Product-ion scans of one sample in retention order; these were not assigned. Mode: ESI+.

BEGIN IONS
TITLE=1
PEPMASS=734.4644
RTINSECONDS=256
732.8118 7
732.4224 5
712.4186 5
665.3107 5
656.7521 6
575.2823 5
559.2787 5
531.2799 5
512.2863 4
469.1467 7
446.7285 7
381.2056 64
377.2260 5
376.2552 5
360.2259 37
359.2208 100
341.2141 20
322.1549 6
321.0930 6
313.2532 5
313.2117 19
295.2092 16
285.1817 5
272.2180 6
271.1973 5
253.1645 5
218.1934 5
213.1536 4
207.1350 5
187.1549 5
177.1142 5
159.1033 5
151.0274 6
109.0658 5
93.0676 4
81.0678 5
END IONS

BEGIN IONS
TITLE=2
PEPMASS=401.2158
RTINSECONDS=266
401.2156 100
399.3131 9
399.2662 6
399.1955 14
395.0307 6
393.9725 6
391.9619 8
387.9949 5
387.0036 12
384.2607 7
384.2331 6
377.0100 6
367.9962 6
356.9651 6
353.1202 7
349.9845 6
343.2044 5
337.0760 7
336.9620 6
334.2700 7
329.1689 7
323.0717 5
316.1461 8
309.1233 8
281.1793 5
245.1622 5
239.1294 7
237.1097 6
231.0894 5
212.0732 6
207.1156 7
185.0564 11
161.1319 13
151.9817 6
119.0814 7
114.9585 6
END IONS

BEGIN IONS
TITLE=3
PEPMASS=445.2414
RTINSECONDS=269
445.2414 100
429.2043 5
425.2460 4
424.7162 5
410.2203 6
364.2652 4
341.0112 4
309.2253 4
307.1886 4
287.1503 5
277.2192 4
275.1064 12
271.0206 5
270.0303 5
265.1841 4
263.0000 4
255.1607 4
239.1616 6
235.0524 6
233.1520 6
213.1115 4
207.1399 4
203.1114 7
202.1317 4
201.0507 4
192.0371 4
169.0897 4
161.1391 5
157.0877 5
141.0706 4
133.0979 5
124.0897 6
122.0642 5
119.1343 4
114.0631 4
99.0804 5
END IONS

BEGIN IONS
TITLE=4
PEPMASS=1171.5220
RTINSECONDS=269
1142.4442 12
1133.4188 10
1001.1998 11
962.8544 9
857.4027 8
776.3825 11
571.2728 8
557.2410 17
553.2384 9
507.1920 10
497.2460 10
395.1973 10
387.0974 14
383.1804 9
381.1812 24
378.0928 9
375.1088 9
367.1587 14
363.1233 10
352.1153 9
345.1577 21
324.1102 9
226.1013 10
206.1107 15
205.1060 49
191.0945 16
187.1065 14
173.0805 34
159.0629 9
155.0706 100
141.0593 18
127.0748 13
123.0432 8
99.0456 17
95.0475 9
81.0311 9
END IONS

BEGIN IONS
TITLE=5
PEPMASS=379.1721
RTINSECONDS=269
379.1764 100
377.2805 4
377.2074 4
377.1752 4
368.0062 5
361.2827 3
361.2446 4
340.2245 3
325.6938 7
325.1794 4
321.1851 5
321.1609 4
320.1473 3
319.1533 20
314.0444 4
300.1924 9
297.1675 3
279.1235 4
259.1312 3
256.1343 2
245.1887 3
241.1384 2
229.0741 3
228.2120 4
227.2020 6
197.0858 5
181.1671 5
180.1423 3
177.1307 3
163.0762 4
141.0555 4
135.1140 3
131.0755 4
121.0985 3
93.0711 5
79.0551 5
END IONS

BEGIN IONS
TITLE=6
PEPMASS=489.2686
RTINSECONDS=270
489.2628 100
487.3073 4
453.2178 5
450.1296 6
430.3428 8
422.2704 5
421.1555 5
394.2379 5
374.2109 4
371.2544 5
368.6711 5
351.2002 5
346.1498 4
337.1665 5
319.1374 9
309.0564 5
293.2158 4
293.1462 5
275.1459 5
269.1909 5
263.0950 5
261.1308 4
253.1545 5
232.1781 4
213.1282 4
210.1184 6
206.1599 5
196.1487 4
195.1193 5
191.1499 6
163.0272 4
159.0118 6
135.0964 6
133.0983 8
124.1099 4
89.0602 5
END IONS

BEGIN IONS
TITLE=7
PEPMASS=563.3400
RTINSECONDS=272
563.3384 100
561.3503 9
553.8383 7
526.9287 6
497.2468 5
479.2688 4
471.2848 4
469.2306 7
457.1630 4
397.1794 4
394.2225 5
393.2063 12
387.2830 4
384.9741 5
381.1026 6
377.2401 5
361.2213 4
358.9748 6
357.0532 6
297.1659 4
285.1194 5
279.2262 6
227.1396 6
195.0846 5
189.1264 5
176.0960 4
175.1451 6
175.0922 5
166.0907 6
151.0734 5
149.0219 4
133.0870 9
133.0284 5
95.0837 5
89.0586 7
84.0451 5
END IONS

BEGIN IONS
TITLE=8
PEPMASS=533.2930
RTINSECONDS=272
533.2929 100
531.7714 4
488.1501 3
476.2870 3
455.1808 4
449.1917 3
446.2128 4
430.7550 4
415.1881 4
399.2029 4
379.2280 3
365.1497 5
364.1602 5
363.1617 18
343.2206 4
336.9678 3
333.6548 4
318.1974 3
292.1799 6
291.0719 3
289.0172 4
288.1505 5
283.1382 4
275.2036 3
262.0675 4
243.1303 5
231.0450 3
221.1534 3
192.1850 4
177.0956 4
165.0889 4
159.1163 4
151.0718 5
150.0585 3
133.0883 3
106.0739 4
END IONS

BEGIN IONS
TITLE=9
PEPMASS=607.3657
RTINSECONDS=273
607.3656 100
605.3905 4
605.2425 4
604.3928 5
588.6376 6
586.2870 4
573.2784 4
566.3338 8
564.0692 4
545.1697 4
474.1669 4
472.0487 5
439.2453 5
437.2393 15
408.1711 4
400.2012 4
353.1507 4
351.2590 5
337.2417 5
303.1556 4
301.1540 11
289.1479 3
266.1451 8
265.1683 8
258.0841 7
253.1468 6
242.2868 6
230.1488 6
214.1046 5
205.0196 6
197.1503 4
186.1084 4
175.0757 4
149.0255 6
121.1012 6
110.1100 6
END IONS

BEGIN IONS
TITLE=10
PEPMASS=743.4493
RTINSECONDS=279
694.0577 8
668.3588 7
664.4578 7
642.2493 6
627.2781 5
525.2031 6
484.1844 5
472.7247 6
402.2292 22
401.2343 60
385.2263 11
385.1690 7
384.7169 8
384.2248 11
383.2179 100
381.1712 7
369.1351 5
366.0981 6
363.2704 12
363.2399 11
362.2426 18
361.2343 17
335.0886 6
316.1837 6
315.1049 9
311.1434 5
297.2143 6
292.0962 6
258.9704 5
255.1498 6
228.1510 6
223.1439 6
195.1167 6
191.0870 9
173.0817 7
153.1229 6
END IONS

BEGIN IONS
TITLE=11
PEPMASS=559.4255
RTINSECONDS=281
559.4271 47
557.3058 19
555.0424 22
541.3888 57
541.3270 14
539.3398 20
516.0035 15
501.3296 18
501.2225 22
486.0135 15
485.0016 17
484.3478 16
424.2675 20
386.1244 15
385.2644 20
383.2251 18
375.2846 20
315.1891 20
314.8620 29
313.2133 22
291.2174 23
285.7624 14
272.0911 19
259.0930 18
251.1909 28
233.1721 68
220.1388 24
201.1626 19
175.1351 68
159.0791 20
157.1040 23
119.0739 26
117.0901 100
116.0696 14
99.9866 23
89.0582 41
END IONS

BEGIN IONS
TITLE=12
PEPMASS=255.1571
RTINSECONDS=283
255.1558 100
253.1367 6
251.9064 8
249.1219 6
240.1232 7
237.1344 6
236.1360 7
233.0686 7
231.1159 12
220.2240 9
151.0766 7
121.0636 6
116.0692 5
111.1125 5
97.1018 12
89.0634 8
END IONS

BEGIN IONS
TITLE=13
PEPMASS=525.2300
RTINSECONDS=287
525.2337 100
501.1895 5
469.3196 7
468.5096 5
467.2144 6
466.2150 8
465.2081 40
464.2382 6
406.1973 6
405.1912 18
394.2354 6
386.2008 6
347.1135 5
345.1693 9
333.8748 8
327.2383 9
296.9342 8
288.2107 8
241.1810 6
238.0748 7
229.1667 6
221.1256 8
205.1258 7
204.1498 6
203.1383 6
190.9138 7
149.1255 7
147.0795 6
145.1022 19
133.0838 10
126.0890 6
123.0857 10
117.0684 6
109.0644 5
101.0826 8
96.0565 6
END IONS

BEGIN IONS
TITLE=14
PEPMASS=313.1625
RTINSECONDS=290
313.1654 100
311.1895 8
297.2184 5
295.2244 9
289.1427 8
276.2036 9
268.0936 5
267.2387 10
235.1268 7
209.1187 23
203.0681 7
199.1447 7
155.1173 9
154.0562 8
141.0891 8
133.1000 17
125.0673 8
93.0679 6
END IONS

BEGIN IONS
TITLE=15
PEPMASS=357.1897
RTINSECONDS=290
357.1906 100
355.2861 2
355.2431 14
355.1312 2
353.1683 3
339.2330 3
299.1868 2
299.0540 4
289.1741 3
273.2158 3
271.1274 3
258.8251 2
239.1576 4
236.2405 3
235.1467 3
233.1347 2
213.0703 3
187.0600 3
177.1333 3
170.1053 4
125.0583 3
121.0995 2
119.0863 3
113.0958 2
107.0873 4
101.0597 3
89.0471 2
END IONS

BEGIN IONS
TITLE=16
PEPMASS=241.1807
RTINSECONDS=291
241.1813 100
203.8684 7
181.1569 21
177.1769 11
176.9945 6
163.0309 6
141.1273 16
134.0201 8
123.1216 11
109.1026 6
END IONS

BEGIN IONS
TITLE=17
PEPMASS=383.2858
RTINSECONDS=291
383.2845 1
381.2350 1
381.1862 2
366.2662 2
365.2508 13
365.2103 2
347.0477 1
321.1747 2
203.1391 1
173.1386 1
172.1411 12
171.1382 100
89.0591 1
END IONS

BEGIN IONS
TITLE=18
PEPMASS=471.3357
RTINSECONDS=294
471.3372 4
469.2110 1
454.3085 4
453.3070 12
303.2159 1
177.1130 2
172.1422 10
171.1384 100
133.0858 5
89.0597 3
END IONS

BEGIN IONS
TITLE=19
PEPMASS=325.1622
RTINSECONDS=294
325.1653 100
323.1795 26
323.1374 5
318.7427 7
271.2025 6
265.1443 10
263.1639 14
243.1521 5
236.2059 6
213.0400 5
205.1233 19
202.0755 5
174.9973 17
163.0714 6
157.1041 6
123.1172 12
118.0771 6
109.1055 8
109.0670 7
81.0713 8
END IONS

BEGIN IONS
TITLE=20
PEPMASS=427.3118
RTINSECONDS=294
425.3141 1
425.2058 3
423.9943 1
411.1225 1
410.2805 7
409.2800 19
408.2962 1
391.3230 1
380.1337 1
369.0984 1
343.1322 2
326.9966 2
315.9884 1
315.1165 1
309.1985 2
287.1419 2
277.2003 2
259.1916 2
241.0169 1
239.1839 1
233.9890 1
225.0007 2
180.1044 1
173.1375 1
172.1423 14
171.1384 100
135.1139 1
133.0702 5
120.0930 2
107.0732 1
89.0574 1
END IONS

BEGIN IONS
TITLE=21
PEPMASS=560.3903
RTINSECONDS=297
560.3902 2
558.3865 35
542.3617 5
541.3597 18
419.2244 2
221.1406 1
177.1124 2
172.1414 9
171.1384 100
133.0858 6
127.1125 1
89.0593 4
END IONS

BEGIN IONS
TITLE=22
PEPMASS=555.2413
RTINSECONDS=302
555.2444 100
553.4252 4
553.2621 27
548.3116 5
537.3347 4
525.0792 4
496.2764 5
496.2153 9
495.2243 35
493.2334 10
475.2423 4
474.1429 4
435.2395 4
435.1970 6
391.1622 4
376.1874 6
315.1592 6
313.1714 3
265.2451 4
256.1342 3
243.1583 5
226.1807 3
189.1335 3
175.1551 5
175.1364 3
173.1342 20
171.1366 11
157.1049 4
131.0855 7
130.0044 4
120.0844 5
119.0822 7
118.0724 7
117.0717 19
93.0666 4
82.0710 4
END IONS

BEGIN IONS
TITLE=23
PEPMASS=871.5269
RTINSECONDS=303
871.5233 100
868.5780 4
868.3977 3
867.5572 7
867.4977 6
867.1254 4
833.0274 4
829.7094 4
689.4597 4
672.7763 3
569.3018 3
552.0723 3
537.4050 4
529.7820 3
480.3213 4
463.1774 4
426.2174 5
420.2762 3
386.2264 4
355.2597 4
331.2239 3
313.1215 3
308.1600 4
299.1979 4
289.1134 3
286.1293 5
217.1343 4
172.1423 11
171.1399 12
133.0855 4
130.0565 4
129.0663 3
115.0391 4
110.0580 3
95.0473 4
89.0577 4
END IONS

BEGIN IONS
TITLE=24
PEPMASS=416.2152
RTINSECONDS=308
373.1342 1
283.1879 1
281.1328 1
175.1244 1
145.0160 1
135.0792 18
133.0648 5
129.0522 2
120.0892 12
119.0854 100
107.0851 3
85.0315 1
81.0687 1
END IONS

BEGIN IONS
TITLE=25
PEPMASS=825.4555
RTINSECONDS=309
823.3617 5
806.4738 7
780.4001 5
750.3961 5
727.3563 7
715.4248 7
713.4940 8
703.4915 4
657.3301 10
638.3813 7
631.2946 5
630.6231 6
611.2537 7
592.3418 7
575.3964 6
554.8104 5
520.2039 7
474.1912 5
471.2625 5
463.2431 5
453.3340 5
439.2009 10
438.1948 43
437.1945 100
413.2164 5
409.2176 6
391.1509 8
380.1245 4
374.2228 6
365.2187 4
325.2060 6
289.1538 5
262.1592 7
198.1588 6
159.0791 5
87.0449 9
END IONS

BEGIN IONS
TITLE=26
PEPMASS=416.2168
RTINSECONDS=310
416.2133 4
341.2052 1
147.0652 4
136.0833 2
135.0802 11
133.0664 4
129.0583 1
120.0882 12
119.0856 100
117.0678 1
107.0864 3
END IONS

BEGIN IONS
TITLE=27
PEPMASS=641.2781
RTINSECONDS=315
641.2794 100
639.2989 32
639.2026 3
582.2502 4
581.2614 19
580.2921 3
579.2767 12
560.2726 4
522.2507 3
521.2372 17
520.2548 4
519.2602 9
501.2828 3
465.2144 3
462.2157 4
461.2150 5
460.2606 3
401.1954 5
399.2167 4
363.2474 3
359.1776 3
341.1814 4
339.2460 4
313.1579 3
259.1693 7
216.1890 3
200.1508 4
199.1447 13
199.0968 3
176.1541 3
145.0999 3
143.0822 3
133.0943 3
131.0874 3
130.0775 6
107.0829 3
END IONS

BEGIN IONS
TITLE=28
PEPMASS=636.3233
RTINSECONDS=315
634.3904 10
634.3209 17
633.3926 15
581.2535 12
579.2671 9
559.2758 15
558.2971 10
521.2479 15
520.2555 12
519.2557 29
497.2780 14
459.2333 15
437.2437 15
433.3073 9
357.1488 9
335.1631 23
321.1142 14
320.1934 12
319.1924 21
306.2031 14
282.0389 10
273.1819 10
259.1652 35
258.1938 19
257.1887 19
240.1808 9
199.1486 100
199.1074 9
183.1196 11
157.0971 23
147.1147 10
143.0865 11
133.1024 12
133.0843 14
129.0698 10
105.0657 9
END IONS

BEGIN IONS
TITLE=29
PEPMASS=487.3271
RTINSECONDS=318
487.3246 100
485.3337 9
453.3278 7
452.2871 8
445.2691 11
444.1675 11
442.2011 20
427.7179 12
425.2459 9
419.1717 15
413.2565 8
402.1668 8
384.0966 9
352.3210 8
294.9845 9
294.2286 14
290.2541 9
284.1761 7
272.1648 10
256.9632 8
249.1761 7
211.1093 8
206.0312 11
184.0645 12
177.1703 11
175.1570 9
174.0963 7
166.0645 8
159.1145 14
147.1102 8
143.1048 9
135.1194 9
135.0790 11
123.0850 7
102.0547 12
81.0656 8
END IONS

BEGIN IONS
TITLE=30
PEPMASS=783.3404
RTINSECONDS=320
783.3459 100
779.3477 10
777.5051 9
735.3087 12
723.3157 25
719.3318 8
718.0563 8
663.3047 39
659.3063 8
631.4115 10
616.3062 12
603.2828 14
569.3312 9
521.2921 9
499.2744 9
483.2494 11
447.1869 9
359.1645 10
357.1480 21
342.2296 12
331.1369 9
326.1073 10
323.2530 21
282.1940 8
265.1919 8
259.1424 8
254.1388 8
227.2013 10
201.1250 9
193.1004 8
191.0835 9
187.0971 8
175.1510 8
169.1050 9
135.1139 10
89.0573 10
END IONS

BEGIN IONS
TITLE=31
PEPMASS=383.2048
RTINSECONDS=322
383.2015 100
381.2505 22
367.3339 8
365.2354 6
361.9469 6
295.0200 7
264.1004 7
262.0417 7
245.1412 9
242.1734 7
205.1564 9
204.0974 11
195.0452 11
186.1200 6
185.1142 6
183.0749 8
179.1805 11
175.1294 8
85.0640 12
END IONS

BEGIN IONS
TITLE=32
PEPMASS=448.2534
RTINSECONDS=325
448.2493 100
444.1474 27
442.1440 8
437.1831 12
428.2139 7
427.0919 6
423.1631 15
419.1737 22
409.3612 8
405.1622 15
403.2522 7
401.3109 7
401.1701 14
392.1339 8
383.0934 8
381.0798 7
311.2381 8
291.2040 7
283.1177 7
240.9783 7
240.0648 7
216.8882 7
215.0633 7
192.0126 8
187.0280 9
170.0943 9
146.0323 9
133.1029 7
132.0120 21
130.0693 7
118.0774 7
116.0641 14
105.0435 8
93.0685 8
91.0632 7
86.9918 7
END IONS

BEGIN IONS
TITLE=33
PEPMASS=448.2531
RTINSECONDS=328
448.2504 100
445.1611 17
439.1445 9
437.1799 19
426.1412 10
424.1416 13
421.1386 31
420.1695 12
419.1788 13
405.1692 17
402.2420 19
402.1654 11
401.1644 9
388.2371 10
369.1436 12
342.2286 10
315.0215 9
278.9977 10
268.1217 11
267.2531 10
266.1430 16
220.1160 10
212.0761 10
206.1183 8
205.1942 8
201.1289 8
178.0111 10
147.1181 14
137.1329 10
135.0778 9
132.0111 18
128.0620 10
127.0948 11
117.0662 10
114.0571 9
91.0500 12
END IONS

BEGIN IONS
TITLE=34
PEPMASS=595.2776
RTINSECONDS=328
595.2715 100
593.3854 7
592.9958 9
584.2965 9
571.3312 10
563.0466 8
537.2770 11
536.2686 9
535.2479 23
477.2447 7
475.2278 9
455.2871 7
442.2753 9
438.9817 7
415.2199 14
414.3428 7
408.3086 10
395.1774 8
384.1752 12
369.1194 9
364.0526 10
347.1714 8
329.1972 7
299.2043 9
277.1377 7
275.2130 7
275.1211 7
261.1217 11
195.1376 9
192.1613 11
179.1785 9
142.0775 7
137.1301 9
134.0657 7
130.0676 7
89.0643 13
END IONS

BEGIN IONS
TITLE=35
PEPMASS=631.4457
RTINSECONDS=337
631.4410 13
614.4247 7
613.4164 8
463.2534 2
331.2415 2
221.1409 1
201.1740 1
200.1735 20
199.1700 100
177.1140 2
134.0882 1
133.0857 8
89.0584 4
END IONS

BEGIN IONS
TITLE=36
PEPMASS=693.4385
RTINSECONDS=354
693.4383 100
691.8871 6
691.4541 13
690.4440 14
690.3853 9
686.3347 8
642.3976 6
638.3254 6
637.3534 15
637.3197 11
633.3869 9
517.2748 10
513.2807 7
494.3208 6
489.2567 7
458.2662 10
457.2880 7
443.2441 8
439.2296 7
379.2322 6
362.2217 8
361.9004 6
315.2325 19
298.1580 7
283.1684 6
275.9931 7
274.2481 13
214.1836 6
201.1600 6
188.1483 6
187.1432 6
173.1264 6
171.1119 6
117.0676 7
102.0658 10
89.0462 6
END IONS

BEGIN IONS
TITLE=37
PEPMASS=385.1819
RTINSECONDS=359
383.2538 34
383.1902 43
360.7099 42
360.1612 45
354.8731 40
352.0286 42
342.2255 30
219.1123 42
189.1687 43
162.0343 100
161.1306 49
146.1130 42
END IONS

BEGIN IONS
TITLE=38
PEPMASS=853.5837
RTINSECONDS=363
853.5916 100
851.7957 2
851.5631 3
851.4221 3
850.4235 3
849.6387 3
800.0712 3
730.3998 2
713.3907 2
669.3594 3
641.4036 3
614.2996 3
547.3259 3
513.2609 3
510.8298 3
497.1818 2
475.2391 4
468.2477 2
463.2403 3
454.2475 2
437.2566 3
418.2657 3
417.7301 2
385.1757 6
369.2354 5
353.2896 3
303.1759 3
277.2198 3
263.1646 3
248.9427 4
209.1408 3
184.1180 3
179.1276 3
140.0663 3
135.1174 3
133.0952 3
END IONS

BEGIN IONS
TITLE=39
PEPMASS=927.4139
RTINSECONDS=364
927.4144 100
925.4406 50
924.4709 6
923.4235 5
869.4145 6
868.4030 10
867.4111 24
865.4056 5
846.4242 6
838.4052 6
807.3661 9
806.0855 5
747.3982 8
685.4368 5
627.3166 6
624.3012 7
616.0083 5
583.2690 5
568.3037 7
486.3029 7
485.2395 5
427.4193 5
425.2784 7
366.2506 6
306.1525 5
305.2301 11
294.1897 6
292.0359 6
249.1642 8
241.1568 5
213.1657 6
171.1175 6
144.0884 5
143.0863 5
141.0712 6
119.0839 6
END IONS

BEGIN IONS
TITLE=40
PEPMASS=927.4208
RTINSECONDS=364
927.4185 100
925.5622 9
925.4377 29
924.5876 4
924.4710 7
923.5109 4
923.4518 3
923.0676 3
869.3943 5
868.4046 10
867.4456 5
866.4236 7
846.4291 4
807.3665 3
764.3555 5
747.3624 9
687.3361 4
627.3078 4
589.3870 3
567.2931 5
526.2709 3
524.0688 3
498.8214 3
425.2727 6
385.1962 3
365.2460 7
306.2291 4
305.2260 7
278.2319 3
236.1549 4
213.1106 3
209.1298 4
204.0709 3
191.1432 3
129.0685 3
119.0865 3
END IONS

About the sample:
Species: Homo sapiens
MS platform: maXis
Study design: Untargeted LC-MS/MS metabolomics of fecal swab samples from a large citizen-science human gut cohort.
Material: feces
Clinical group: unhealthy (not otherwise specified)
Extract: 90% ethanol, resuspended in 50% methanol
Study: AmericanGut3K dataset
